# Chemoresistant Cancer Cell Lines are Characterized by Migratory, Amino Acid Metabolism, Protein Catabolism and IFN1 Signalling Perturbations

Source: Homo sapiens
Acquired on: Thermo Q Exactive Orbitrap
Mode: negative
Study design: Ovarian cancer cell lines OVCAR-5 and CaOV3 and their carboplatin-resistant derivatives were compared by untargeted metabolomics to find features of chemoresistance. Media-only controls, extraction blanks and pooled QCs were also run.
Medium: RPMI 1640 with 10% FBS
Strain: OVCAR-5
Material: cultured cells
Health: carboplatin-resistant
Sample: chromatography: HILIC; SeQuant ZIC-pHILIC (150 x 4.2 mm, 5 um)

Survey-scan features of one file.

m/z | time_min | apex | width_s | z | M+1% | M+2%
311.1186 | 10.14 | 5.6e5 | 16 | - | - | -
112.9854 | 10.14 | 5.3e5 | 6 | - | - | -
384.6992 | 10.14 | 4.7e5 | 10 | - | - | -
89.0407 | 10.14 | 4.7e5 | 7 | - | - | -
163.8757 | 10.14 | 4.1e5 | 11 | - | - | -
350.8180 | 10.15 | 7.1e5 | 31 | - | - | -
233.9781 | 10.17 | 1.1e6 | 24 | - | - | -
301.0438 | 10.17 | 8.6e5 | 6 | - | - | -
217.0824 | 10.17 | 6.3e5 | 15 | - | - | -
184.8473 | 10.18 | 2.7e6 | 16 | - | - | -
189.0572 | 10.18 | 1.8e6 | 7 | - | - | -
190.8943 | 10.20 | 2.1e6 | 18 | - | - | -
264.1084 | 10.20 | 4.1e5 | 10 | - | - | -
188.8972 | 10.21 | 2.7e6 | 20 | - | - | -
213.9935 | 10.21 | 1.6e6 | 13 | - | - | -
309.1219 | 10.21 | 1.1e6 | 23 | - | - | -
455.1794 | 10.21 | 8.7e5 | 12 | 1 | 37 | 43
322.0417 | 10.21 | 3.8e5 | 7 | - | - | -
362.8505 | 10.21 | 3.2e5 | 6 | - | - | -
364.8487 | 10.21 | 2.4e5 | 5 | - | - | -
536.2926 | 10.23 | 2.6e6 | 15 | - | - | -
763.4562 | 10.23 | 9.6e5 | 12 | - | - | -
277.9132 | 10.24 | 7.5e5 | 13 | - | - | -
452.3318 | 10.24 | 5.0e5 | 11 | - | - | -
316.9183 | 10.24 | 4.5e5 | 6 | - | - | -
127.9959 | 10.26 | 7.6e5 | 11 | - | - | -
205.8518 | 10.26 | 5.1e5 | 7 | - | - | -
219.1755 | 10.26 | 3.2e5 | 5 | - | - | -
225.0063 | 10.27 | 8.7e5 | 9 | - | - | -
318.9157 | 10.27 | 4.8e5 | 11 | - | - | -
287.7972 | 10.27 | 4.7e5 | 5 | - | - | -
321.0436 | 10.27 | 3.4e5 | 7 | - | - | -
229.7902 | 10.27 | 2.9e5 | 6 | - | - | -
761.4568 | 10.29 | 2.2e6 | 12 | 1 | 47 | -
128.0718 | 10.29 | 1.0e6 | 10 | - | - | -
212.0174 | 10.29 | 6.8e5 | 25 | - | - | -
187.0969 | 10.29 | 5.0e5 | 9 | - | - | -
252.9525 | 10.29 | 4.4e5 | 5 | - | - | -
460.1931 | 10.29 | 4.0e5 | 9 | - | - | -
128.0123 | 10.32 | 1.5e6 | 6 | - | - | -
